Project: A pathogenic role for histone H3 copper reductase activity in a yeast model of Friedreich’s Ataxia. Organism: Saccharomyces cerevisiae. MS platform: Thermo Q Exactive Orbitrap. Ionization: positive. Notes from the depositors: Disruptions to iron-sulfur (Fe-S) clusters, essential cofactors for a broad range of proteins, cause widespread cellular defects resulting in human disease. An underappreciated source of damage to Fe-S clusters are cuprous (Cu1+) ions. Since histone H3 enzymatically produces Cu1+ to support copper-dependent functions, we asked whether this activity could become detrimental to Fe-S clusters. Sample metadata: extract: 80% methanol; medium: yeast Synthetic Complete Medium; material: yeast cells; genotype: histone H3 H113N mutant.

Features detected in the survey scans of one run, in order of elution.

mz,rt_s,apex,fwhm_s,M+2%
242.999,896,1.5e4,124,-
252.144,896,1.1e4,20,-
187.097,896,1.1e4,30,-
227.212,896,1.0e4,27,-
249.067,900,1.3e4,64,-
178.059,903,2.6e4,160,-
155.107,903,1.1e4,77,-
232.118,903,9.5e3,34,-
220.118,903,9.5e3,38,-
90.111,907,2.2e4,161,-
354.036,907,1.8e4,84,-
262.907,907,1.5e4,41,-
239.932,907,1.2e4,34,-
210.113,910,1.3e4,51,-
186.149,910,1.2e4,41,-
220.925,910,1.1e4,54,-
392.034,910,1.0e4,41,-
195.983,910,9.9e3,45,-
212.178,913,1.1e5,31,-
191.077,913,5.5e4,84,-
223.954,913,2.4e4,74,-
175.127,913,2.1e4,31,-
184.097,913,1.3e4,100,-
374.037,917,3.6e4,54,-
163.033,917,3.0e4,100,-
122.081,917,2.8e4,198,-
222.921,917,2.5e4,58,-
138.058,917,1.9e4,170,-
219.983,917,1.4e4,87,-
139.123,917,1.1e4,34,-
376.018,917,1.0e4,17,-
122.007,920,5.9e4,104,-
445.165,920,2.1e4,77,-
212.070,920,1.5e4,27,-
183.975,920,1.5e4,61,-
119.040,924,4.9e4,144,-
236.073,924,4.5e4,91,-
136.950,924,1.4e4,44,-
183.086,924,1.3e4,97,-
187.945,924,1.2e4,34,-
201.113,924,1.2e4,51,-
434.334,924,1.1e4,30,-
174.128,924,1.0e4,31,-
269.107,924,9.8e3,27,-
127.050,924,9.6e3,31,-
286.201,924,9.6e3,47,-
142.948,927,1.1e5,68,-
212.106,927,1.1e5,27,-
143.040,927,5.2e4,147,-
137.984,927,3.1e4,94,-
405.200,927,2.2e4,58,-
244.903,927,1.5e4,41,-
244.118,927,1.0e4,31,-
179.118,927,9.8e3,34,-
240.171,927,9.6e3,24,-
209.104,927,9.4e3,44,-
212.065,930,7.5e4,17,-
212.137,930,5.2e4,20,-
212.112,930,2.4e4,34,-
340.041,930,1.8e4,44,-
147.169,930,1.8e4,84,-
216.067,930,1.5e4,68,-
156.138,930,1.0e4,23,-
234.077,934,1.1e6,94,-
120.973,934,7.2e4,58,-
212.175,934,7.1e4,14,-
352.055,934,5.3e4,77,-
256.059,934,5.3e4,58,-
212.051,934,4.2e4,23,-
166.046,934,4.2e4,195,-
212.034,934,3.0e4,54,-
231.069,934,2.7e4,54,-
166.975,934,1.7e4,58,-
218.949,934,1.4e4,41,-
156.084,934,1.3e4,17,-
154.061,934,9.3e3,14,-
164.930,937,1.1e5,48,-
186.944,937,9.4e4,51,-
212.012,937,9.0e4,20,-
226.936,937,6.2e4,37,-
202.922,937,5.3e4,44,-
186.912,937,3.1e4,41,-
121.076,937,3.0e4,37,-
140.972,937,2.8e4,48,-
203.956,937,2.8e4,58,-
268.893,937,2.8e4,34,-
162.929,937,2.7e4,51,-
226.904,937,2.6e4,34,-
296.051,937,2.2e4,48,-
204.923,937,2.0e4,37,-
182.024,937,1.8e4,117,-
141.114,937,1.6e4,64,-
362.023,937,1.4e4,44,-
188.942,937,1.4e4,34,-
180.964,937,1.3e4,17,-
212.936,937,1.3e4,34,-
128.954,941,4.4e5,44,-
168.946,941,2.3e5,27,-
234.918,941,9.4e4,17,-
296.918,941,4.9e4,14,-
292.908,941,4.1e4,30,-
358.880,941,1.8e4,17,-
358.919,941,1.5e4,17,-
329.005,941,1.0e4,30,-
184.920,944,2.0e5,16,-
250.892,944,1.1e5,10,-
180.904,944,3.6e4,14,-
202.918,944,3.4e4,13,-
308.882,944,2.4e4,17,-
144.928,950,8.0e5,17,-
200.894,950,3.1e5,16,-
146.926,950,5.5e4,13,-
78.956,954,7.7e5,10,-
282.839,954,2.6e5,13,-
122.946,954,2.2e5,15,-
344.840,954,1.1e5,13,-
421.173,954,7.2e4,103,-
80.954,954,5.6e4,18,-
137.980,954,4.5e4,10,-
298.813,957,1.5e6,19,-
216.868,957,1.4e6,15,-
260.858,957,1.0e6,15,-
360.814,957,9.4e5,19,-
322.858,957,4.6e5,19,-
522.771,957,4.4e5,19,-
398.770,957,4.3e5,19,-
300.811,957,4.2e5,19,-
422.814,957,3.8e5,15,-
218.866,957,3.1e5,15,-
362.812,957,2.8e5,19,-
262.856,957,2.6e5,15,-
424.812,957,1.1e5,22,-
619.691,957,1.1e5,18,-
324.856,957,9.3e4,15,-
351.099,957,5.9e4,32,-
622.727,960,7.7e5,19,-
460.770,960,6.7e5,19,-
176.850,960,6.3e5,32,-
70.966,960,3.7e5,12,-
624.725,960,3.1e5,19,-
560.726,960,2.9e5,19,-
176.854,960,2.7e5,28,-
176.843,960,2.6e5,22,-
354.780,960,2.6e5,19,-
722.683,960,2.5e5,15,-
462.768,960,2.5e5,19,-
662.681,960,2.4e5,15,-
176.909,960,2.2e5,28,-
822.639,960,1.9e5,15,-
178.898,960,1.7e5,18,-
524.769,960,1.6e5,19,-
724.681,960,1.6e5,15,-
562.725,960,1.5e5,15,-
650.691,960,1.4e5,15,-
762.638,960,1.4e5,18,-
699.670,960,1.3e5,12,-
824.638,960,1.2e5,15,-
700.669,960,1.2e5,22,-
400.768,960,1.2e5,19,-
669.668,960,1.1e5,15,-
862.593,960,1.1e5,22,-
649.691,960,1.1e5,18,-
719.647,960,1.1e5,15,-
850.604,960,1.0e5,15,-
749.648,960,1.0e5,12,-
94.917,960,9.8e4,28,-
769.625,960,9.1e4,12,-
922.595,960,8.6e4,15,-
888.592,960,8.4e4,25,-
569.713,960,8.3e4,15,-
962.549,960,8.2e4,18,-
185.069,960,7.8e4,25,-
94.936,960,5.9e4,28,-
819.603,960,5.5e4,12,-
232.802,960,5.0e4,25,-
138.901,960,4.9e4,28,-
614.656,963,8.9e5,22,56
642.698,963,8.8e5,25,17
938.570,963,8.6e5,22,73
658.678,963,8.5e5,22,54
514.700,963,8.2e5,25,45
372.752,963,8.1e5,22,-
976.526,963,8.1e5,18,79
380.784,963,7.4e5,25,-
708.656,963,7.3e5,18,26
626.679,963,6.9e5,18,-
758.634,963,6.7e5,18,48
707.657,963,6.5e5,18,-
814.569,963,6.3e5,18,76
657.679,963,6.0e5,25,-
727.634,963,5.8e5,18,27
480.740,963,5.6e5,25,-
680.653,963,5.6e5,25,-
280.828,963,5.5e5,28,-
914.525,963,5.4e5,18,87
742.654,963,5.3e5,25,-
452.699,963,5.3e5,25,-
542.741,963,4.9e5,25,-
726.635,963,4.7e5,18,-
842.611,963,4.7e5,22,-
880.567,963,4.7e5,18,-
780.610,963,4.6e5,22,-
607.701,963,4.5e5,22,-
858.591,963,4.4e5,18,57
442.784,963,3.9e5,25,-
827.591,963,3.7e5,18,37
807.614,963,3.6e5,18,-
646.656,963,3.1e5,22,-
645.657,963,2.9e5,22,-
418.740,963,2.8e5,22,-
342.827,963,2.8e5,28,-
557.722,963,2.7e5,18,-
689.678,963,2.5e5,18,-
980.523,963,2.5e5,22,-
826.591,963,2.4e5,18,-
942.567,963,2.4e5,18,-
454.697,963,2.4e5,25,-
647.654,963,2.3e5,22,-
526.722,963,2.3e5,22,-
552.656,963,2.2e5,22,-
907.571,963,2.2e5,15,-
695.635,963,2.2e5,18,-
146.165,963,2.2e5,302,-
81.988,963,2.1e5,25,-
788.635,963,2.0e5,18,-
71.188,963,2.0e5,22,-
796.591,963,1.9e5,18,78
752.568,963,1.8e5,18,-
75.184,963,1.8e5,12,-
82.072,963,1.7e5,15,-
652.612,963,1.7e5,22,-
818.565,963,1.7e5,22,-
795.591,963,1.7e5,18,-
847.567,963,1.7e5,15,-
508.664,963,1.6e5,22,-
946.525,963,1.6e5,22,-
180.877,963,1.4e5,28,-
898.549,963,1.2e5,18,-
654.609,963,1.2e5,22,-
750.648,963,1.2e5,15,-
618.653,963,1.2e5,22,-
718.609,963,1.2e5,18,-
658.180,963,1.1e5,25,-
618.692,963,1.1e5,22,-
895.548,963,1.0e5,12,-
952.480,963,1.0e5,18,-
845.569,963,1.0e5,15,-
678.158,963,1.0e5,15,-
86.290,963,1.0e5,22,-
945.525,963,1.0e5,19,-
75.405,963,1.0e5,12,-
93.179,963,9.7e4,22,-
665.633,963,9.3e4,15,-
497.479,963,9.1e4,28,-
518.696,963,9.0e4,25,-
592.608,963,8.7e4,22,-
954.479,963,8.7e4,18,-
765.589,963,8.5e4,15,-
682.653,963,8.5e4,22,-
882.564,963,8.4e4,22,-
758.136,963,8.4e4,18,-
82.294,963,8.4e4,22,-
178.863,963,8.1e4,25,-
97.396,963,7.7e4,18,-
564.678,963,7.3e4,22,-
93.401,963,7.2e4,15,-
990.546,963,7.2e4,12,-
782.608,963,6.9e4,28,-
137.936,963,6.3e4,12,-
316.778,963,5.8e4,18,-
103.930,963,5.1e4,28,-
482.739,963,5.1e4,22,-
242.872,963,4.7e4,28,-
176.867,966,9.0e5,28,-
627.678,966,7.0e5,22,20
757.635,966,6.0e5,18,-
176.848,966,6.0e5,19,-
318.783,966,5.9e5,25,-
714.612,966,5.3e5,22,62
608.700,966,5.0e5,22,19
176.812,966,4.7e5,22,-
808.613,966,4.6e5,22,30
596.678,966,3.9e5,18,32
580.697,966,3.4e5,22,-
595.678,966,3.4e5,18,-
94.940,966,3.2e5,22,-
696.634,966,3.2e5,18,42
908.570,966,3.1e5,18,43
927.548,966,3.0e5,18,42
857.592,966,2.9e5,18,-
789.635,966,2.9e5,18,-
131.129,966,2.8e5,19,-
958.547,966,2.5e5,18,88
527.722,966,2.5e5,22,-
94.905,966,2.5e5,15,-
688.679,966,2.5e5,18,-
545.700,966,2.4e5,18,-
558.722,966,2.3e5,22,-
546.699,966,2.2e5,18,-
746.612,966,2.1e5,18,-
178.865,966,2.0e5,28,-
94.927,966,1.9e5,12,-
852.525,966,1.9e5,22,-
176.863,966,1.9e5,28,-
176.886,966,1.8e5,32,-
374.750,966,1.8e5,22,-
178.900,966,1.8e5,28,-
590.609,966,1.8e5,22,-
918.522,966,1.7e5,22,-
709.158,966,1.6e5,18,-
846.568,966,1.6e5,18,-
745.612,966,1.6e5,18,-
314.780,966,1.5e5,12,-
854.522,966,1.5e5,22,-
554.654,966,1.5e5,22,-
176.858,966,1.4e5,28,-
178.846,966,1.4e5,28,-
926.549,966,1.4e5,19,-
276.816,966,1.3e5,25,-
547.699,966,1.3e5,15,-
677.158,966,1.3e5,15,-
754.566,966,1.2e5,18,-
896.547,966,1.2e5,18,-
94.921,966,1.2e5,16,-
897.545,966,1.2e5,18,-
859.092,966,1.0e5,16,-
728.137,966,1.0e5,15,-
628.179,966,1.0e5,15,-
376.763,966,1.0e5,22,-
957.547,966,1.0e5,18,-
178.810,966,9.8e4,18,-
510.663,966,9.7e4,19,-
727.136,966,9.0e4,19,-
496.721,966,8.8e4,15,-
627.180,966,8.6e4,18,-
778.114,966,8.5e4,18,-
909.070,966,7.3e4,12,-
232.830,966,7.1e4,25,-
96.934,966,6.9e4,32,-
376.866,966,6.5e4,22,-
314.847,966,6.4e4,22,-
858.093,966,6.0e4,18,-
534.678,966,5.6e4,15,-
86.512,966,5.5e4,15,-
495.722,966,5.3e4,22,-
376.704,966,5.1e4,22,-
944.566,966,4.5e4,18,-
176.901,969,7.6e5,28,-
176.884,969,4.6e5,32,-
176.937,969,4.2e5,25,-
236.838,969,3.2e5,28,-
98.926,969,1.9e5,32,-
889.591,969,1.2e5,18,-
659.180,969,1.1e5,22,-
759.136,969,1.1e5,25,-
94.934,969,9.3e4,38,-
809.114,969,8.8e4,12,-
744.653,969,8.1e4,19,-
276.777,969,6.2e4,19,-
138.937,969,6.1e4,32,-
608.202,969,5.7e4,15,-
176.907,972,2.2e5,22,-
94.954,972,2.1e5,28,-
156.059,972,1.5e5,32,-
178.937,972,1.0e5,25,-
232.805,972,4.8e4,16,-
176.940,975,2.5e5,31,-
176.844,975,2.2e5,23,-
176.896,975,2.0e5,28,-
94.906,975,1.7e5,32,-
178.849,975,1.4e5,25,-
212.852,975,6.0e4,30,-
198.923,979,8.4e4,30,-
234.866,979,7.3e4,38,-
94.943,979,6.7e4,10,-
290.832,979,4.4e4,23,-
250.843,979,4.3e4,17,-
243.981,982,1.6e5,26,-
94.942,982,1.6e5,38,-
254.865,982,3.2e4,16,-
432.238,982,2.6e4,163,-
236.864,982,2.4e4,41,-
288.007,985,1.5e5,33,-
152.920,985,5.7e4,75,-
346.047,985,4.3e4,116,-
172.920,985,3.2e4,51,-
145.051,989,1.8e4,24,-
137.980,992,4.9e4,143,-
267.107,992,2.5e4,126,-
153.958,992,2.4e4,127,-
112.932,992,1.2e4,86,-
144.982,995,5.4e4,258,-
232.040,995,4.3e4,58,-
407.171,995,2.9e4,190,-
140.107,995,1.7e4,414,-
80.050,995,1.6e4,385,-
147.169,995,1.5e4,220,-
85.085,995,1.4e4,378,-
157.074,995,1.4e4,193,-
72.082,999,4.3e4,110,-
